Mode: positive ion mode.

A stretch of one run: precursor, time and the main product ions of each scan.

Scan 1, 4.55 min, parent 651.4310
tall, over 50%	651.4268
medium, 15 to 50%	649.3608
short, up to 15%	121.0939, 155.1074, 167.0712, 168.1055, 184.0746, 225.1646, 227.1258, 245.1391, 253.1493, 257.1545, 279.1568, 362.1543, 363.1996, 363.2186, 443.2275, 449.2548, 467.2046, 576.3151, 613.3118, 632.3557, 635.3762, 636.0000, 648.3350, 648.3896, 648.4379, 649.3046

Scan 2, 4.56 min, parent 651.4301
tall, over 50%	651.4284
medium, 15 to 50%	649.3590
short, up to 15%	167.0649, 171.1027, 207.0941, 209.1028, 221.0789, 221.1272, 227.1311, 235.0961, 245.1404, 246.1427, 307.1441, 309.1679, 309.1840, 329.1645, 349.1892, 352.2202, 381.2425, 391.2062, 397.2633, 407.2091, 409.2282, 615.2048, 648.3175, 648.3729, 648.4313, 649.2698

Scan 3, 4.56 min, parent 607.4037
tall, over 50%	607.4001
medium, 15 to 50%	605.3882
short, up to 15%	120.0816, 121.0953, 123.0832, 125.0998, 139.0759, 141.0903, 153.0878, 157.0889, 165.0920, 166.0956, 183.0986, 191.1450, 213.1094, 227.1311, 245.1375, 251.1293, 293.2381, 368.2032, 387.2091, 399.1817, 415.2346, 431.2117, 551.2979, 590.3261, 604.3919, 605.3276

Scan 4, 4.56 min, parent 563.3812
tall, over 50%	563.3751
medium, 15 to 50%	227.1270
short, up to 15%	97.1022, 107.0838, 125.0946, 139.0755, 139.1122, 149.0954, 153.0932, 171.1052, 183.1085, 189.1131, 213.1077, 219.1033, 245.1366, 355.1710, 371.1586, 371.2415, 373.1873, 379.2063, 397.2193, 401.2178, 415.2310, 525.2599, 526.2861, 527.3122, 543.2770, 561.3404

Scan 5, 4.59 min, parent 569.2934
tall, over 50%	569.2953
medium, 15 to 50%	566.3776, 567.3066
short, up to 15%	99.0432, 99.0765, 109.0643, 111.0790, 125.0956, 133.0999, 149.0940, 151.0819, 155.0632, 167.0800, 197.0781, 227.1269, 307.2072, 387.2051, 395.2072, 396.2116, 423.1925, 519.3319, 533.3063, 534.3027, 551.3277, 553.3427, 565.3512, 566.3021, 567.3723

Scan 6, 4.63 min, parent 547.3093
tall, over 50%	227.1284, 387.2350, 529.3008
medium, 15 to 50%	125.0917, 171.0979, 217.1104, 228.1325, 245.1378, 341.1937, 359.2051, 369.2267, 373.2219, 387.2066, 397.2255, 401.2235, 415.2386, 509.3174, 511.2902, 530.3098, 545.2963, 545.3434
short, up to 15%	99.0438, 143.1067, 175.1006, 324.1519, 355.2097, 416.2308, 544.2835

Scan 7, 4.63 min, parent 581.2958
tall, over 50%	579.3489, 581.2931
medium, 15 to 50%	578.3426
short, up to 15%	109.1031, 123.0857, 141.0932, 143.1078, 153.0910, 161.0614, 191.1070, 209.0796, 228.1426, 253.1456, 279.1646, 296.1909, 313.1522, 335.2241, 376.1032, 393.1875, 395.1971, 407.3087, 417.2409, 463.2730, 543.3359, 563.4014, 565.2289, 567.3332, 579.2465

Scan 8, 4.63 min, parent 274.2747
tall, over 50%	274.2756
short, up to 15%	81.0715, 85.0626, 88.0836, 95.0865, 98.9096, 106.0847, 115.0762, 117.0862, 131.0721, 133.1012, 134.0937, 137.1313, 147.1182, 163.1112, 166.0475, 168.9262, 173.1321, 200.1093, 201.0408, 206.0746, 207.0997, 213.1213, 224.0916, 255.1487, 256.2612, 257.2184, 259.1315

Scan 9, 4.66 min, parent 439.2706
tall, over 50%	439.2680
medium, 15 to 50%	123.1168, 165.0813, 308.2231, 407.2749, 423.3268, 436.2738, 437.2472, 437.2921
short, up to 15%	125.0939, 133.0820, 142.0749, 145.1048, 149.1303, 157.1004, 189.0972, 189.1140, 206.1774, 227.1242, 233.1494, 241.1866, 279.1953, 324.2375, 336.2311, 342.2006, 361.1917, 388.1899, 405.2208

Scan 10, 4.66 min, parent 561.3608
tall, over 50%	561.3542
medium, 15 to 50%	227.1280, 245.1441, 541.3005, 559.3243
short, up to 15%	99.0448, 111.0797, 135.0788, 143.1043, 155.0725, 165.0842, 227.1662, 228.1360, 229.1312, 249.1478, 283.1552, 349.2003, 369.2277, 373.1880, 387.2357, 399.2019, 405.2126, 447.2693, 505.3399, 544.3156, 545.3420, 558.2332, 558.3206

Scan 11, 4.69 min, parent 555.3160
tall, over 50%	555.3128
short, up to 15%	125.0943, 139.0764, 143.1057, 152.0771, 153.0875, 163.1102, 165.1248, 171.1044, 202.1220, 209.1541, 227.1303, 245.1367, 291.1957, 319.1868, 367.2078, 369.2738, 409.2175, 500.2848, 501.3298, 517.3262, 521.3431, 539.3438, 540.3534, 552.3209, 553.2642, 553.3337, 553.3478

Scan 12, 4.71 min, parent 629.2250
tall, over 50%	227.1284, 629.2271
medium, 15 to 50%	199.0997, 213.1129, 243.0335, 261.0385, 279.1600, 319.2342, 387.2066, 413.2182, 441.1201, 442.1177, 443.2255, 455.1310, 459.2669, 573.3143, 595.3212, 596.3790, 609.3439, 613.3186, 625.3262, 626.3326, 627.2346, 627.3226
short, up to 15%	153.0914, 289.1642, 461.2352, 577.3932

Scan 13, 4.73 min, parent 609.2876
tall, over 50%	609.2872
short, up to 15%	83.0472, 123.0817, 125.0918, 141.0943, 145.1001, 179.1035, 195.0680, 195.1217, 209.0784, 224.1335, 227.1300, 245.1450, 251.1352, 366.2043, 387.2329, 401.2393, 415.2158, 421.1800, 423.1982, 435.1995, 571.2955, 590.2799, 591.3550, 592.4188, 606.3713, 606.4093, 607.3388

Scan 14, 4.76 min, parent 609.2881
tall, over 50%	609.2850
medium, 15 to 50%	607.3400
short, up to 15%	125.0969, 143.1075, 155.1043, 161.0945, 165.0919, 177.0535, 189.1176, 209.1519, 213.1062, 227.1250, 245.1380, 285.1111, 286.2169, 421.1813, 425.2525, 431.2141, 435.2036, 539.2944, 571.3361, 588.3445, 589.3305, 594.3441, 595.3125, 606.3297, 606.4132, 606.4955

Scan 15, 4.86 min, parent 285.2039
tall, over 50%	285.2050
short, up to 15%	94.0705, 98.0659, 125.1313, 137.0961, 166.1281, 169.0553, 182.1573, 187.0129, 191.0749, 205.1907, 209.1244, 211.1078, 229.1224, 230.0813, 233.0654, 233.1881, 238.1156, 248.1603, 249.1850, 251.1306, 261.0856, 263.1330, 265.2236, 271.1997, 274.1415, 275.1260, 277.1429

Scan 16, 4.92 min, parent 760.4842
tall, over 50%	760.4865
short, up to 15%	115.0722, 121.0694, 125.0946, 143.1096, 167.1057, 171.1017, 184.0699, 209.1551, 227.1254, 245.1472, 341.2305, 351.2186, 397.2251, 399.2421, 400.2306, 405.2703, 413.2176, 415.2339, 499.3674, 707.4423, 721.4701, 742.4663, 757.3672, 757.4226, 758.3322, 758.4188, 758.4636

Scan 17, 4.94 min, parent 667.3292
tall, over 50%	667.3275
medium, 15 to 50%	665.3044, 665.3419, 665.4453
short, up to 15%	123.0797, 137.0993, 141.0555, 184.0729, 213.1210, 215.1051, 221.1569, 226.1279, 227.1282, 251.1055, 361.2413, 372.2179, 401.3377, 409.2307, 441.2461, 562.3843, 611.4429, 613.3748, 635.3525, 647.3483, 663.3891, 663.4269, 664.3039, 664.4141

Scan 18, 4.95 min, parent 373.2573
tall, over 50%	373.2561
short, up to 15%	139.0787, 153.0948, 160.0730, 173.1340, 181.0970, 187.1333, 195.1387, 196.1286, 203.1282, 211.0694, 211.1469, 223.0421, 229.9240, 268.1312, 268.1945, 291.1687, 318.2073, 333.1630, 353.2716, 355.2069, 356.1595, 356.2918, 357.2233, 360.0033, 366.6881, 371.2469, 371.2834

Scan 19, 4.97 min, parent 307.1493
tall, over 50%	245.0695
medium, 15 to 50%	97.0999, 125.0936, 171.0305, 171.1027, 209.0558, 227.0560, 228.0664, 263.0772, 298.1537, 307.1519
short, up to 15%	83.0842, 99.0771, 109.0277, 132.0843, 140.1026, 145.0978, 171.0549, 179.0421, 183.1116, 185.1011, 207.1231, 210.0800, 217.0743, 223.1134, 259.2175, 290.2116, 305.1566

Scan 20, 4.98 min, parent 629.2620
tall, over 50%	629.2601
medium, 15 to 50%	171.1001, 225.0210, 227.1283, 243.0318, 261.0403, 299.0583, 317.0782, 369.2243, 387.2369, 469.1490, 471.2654, 627.2729, 627.3057
short, up to 15%	107.0833, 133.1030, 183.1028, 243.1207, 259.0467, 389.2142, 427.2331, 443.2656, 457.2387, 595.3350, 613.3470, 626.3172, 626.3732, 627.4402

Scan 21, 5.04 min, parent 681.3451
tall, over 50%	681.3452
medium, 15 to 50%	679.4549
short, up to 15%	99.0446, 123.0777, 133.1034, 159.1150, 214.1253, 225.1129, 227.1286, 228.1363, 249.1145, 267.1180, 337.2230, 352.2384, 413.2650, 431.2015, 433.3055, 437.2139, 449.2725, 467.2624, 491.3180, 493.2311, 494.2523, 660.4010, 661.3214, 666.3715, 678.3920, 679.3508

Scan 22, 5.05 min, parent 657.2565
tall, over 50%	227.1284, 657.2568
medium, 15 to 50%	225.0240, 228.1331, 243.0304, 261.0424, 413.1269, 469.1492, 471.2610, 655.2585
short, up to 15%	117.0890, 125.0938, 131.0841, 171.1014, 209.1159, 245.1347, 262.0440, 299.0592, 317.0709, 414.1294, 415.2335, 467.1540, 470.1461, 487.1618, 623.3561, 654.3512, 655.3110, 655.3434

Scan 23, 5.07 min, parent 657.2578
tall, over 50%	227.1274, 261.0421, 657.2558
medium, 15 to 50%	117.0901, 243.0346, 413.1272, 469.1515, 470.1518
short, up to 15%	168.9901, 225.0191, 228.1308, 244.0350, 262.0453, 291.2137, 317.0673, 397.2228, 415.2306, 453.2448, 471.2696, 623.3344, 637.3256, 639.3919, 654.2965, 654.3583, 655.2587, 655.3041, 655.3431, 655.3904

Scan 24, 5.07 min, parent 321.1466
tall, over 50%	176.0823, 227.0590, 263.0844
medium, 15 to 50%	93.0687, 97.0985, 125.0586, 125.0924, 133.0626, 147.0791, 151.0786, 153.0261, 159.0851, 161.0634, 171.0993, 177.1145, 209.0501, 215.1085, 228.0641, 245.0677, 269.1144, 289.1536, 292.1517, 319.1050, 319.1870, 321.1454
short, up to 15%	213.0388, 257.1787, 303.1474

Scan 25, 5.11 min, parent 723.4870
tall, over 50%	723.4841
short, up to 15%	95.0501, 125.0972, 153.0907, 167.1058, 184.0728, 193.1151, 203.0709, 207.1030, 220.1388, 227.1301, 233.2024, 291.2144, 365.1429, 381.2410, 413.2064, 415.2307, 489.2647, 493.2845, 533.2498, 535.2902, 552.3680, 705.4318, 719.5295, 720.3519, 720.3986, 720.5331, 721.3840

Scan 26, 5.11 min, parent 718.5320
tall, over 50%	716.4009, 718.5313
medium, 15 to 50%	95.0473, 103.0747, 111.0817, 117.0889, 145.0999, 161.0956, 171.1018, 175.1377, 177.0573, 184.0783, 189.1124, 245.1429, 261.1519, 289.1711, 290.2126, 331.2120, 397.2218, 481.2918, 493.2785, 600.5861, 700.3899, 701.4979, 715.3043, 715.3608, 715.4131, 716.4764

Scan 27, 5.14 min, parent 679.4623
tall, over 50%	679.4621
short, up to 15%	125.0964, 167.1037, 184.0731, 209.1200, 211.0942, 227.1288, 294.1435, 301.0843, 365.1940, 371.1885, 415.2344, 453.2431, 455.3070, 471.2619, 534.7764, 623.3365, 641.3710, 643.3491, 659.3909, 659.4333, 661.3864, 676.3752, 676.5146, 677.3164, 677.3837, 677.4547, 677.5110

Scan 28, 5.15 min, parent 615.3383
tall, over 50%	227.1260, 409.2152, 415.2318, 427.2311, 579.3209, 581.3298, 597.3315, 612.3458, 613.3475
medium, 15 to 50%	119.0846, 137.0970, 151.1121, 165.0932, 209.1113, 213.1105, 239.1276, 373.2142, 397.2204, 410.2268, 411.2421, 416.2348, 429.2855, 439.2256, 580.3163, 582.3436, 598.3501, 599.3250, 613.3046

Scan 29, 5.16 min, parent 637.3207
tall, over 50%	637.3241
medium, 15 to 50%	239.1261, 634.3631, 635.3429, 635.3843
short, up to 15%	111.0796, 116.0822, 119.0881, 151.1094, 157.1049, 175.1060, 211.0987, 223.0935, 223.1416, 227.1232, 290.1372, 305.2181, 333.2054, 383.2600, 428.2436, 429.2549, 438.2250, 446.2385, 603.3823, 618.3559, 634.2972, 635.3065, 635.4485

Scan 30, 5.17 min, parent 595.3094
tall, over 50%	593.3260, 595.3090
medium, 15 to 50%	592.3354, 593.3767
short, up to 15%	123.1143, 149.0596, 163.1133, 167.1069, 195.0811, 227.1259, 227.1620, 231.1327, 337.2311, 371.2375, 399.1443, 405.2640, 407.2181, 408.2086, 419.2459, 437.2101, 455.2159, 507.2643, 543.3643, 545.3266, 556.4293, 579.3157, 579.3746, 592.3858
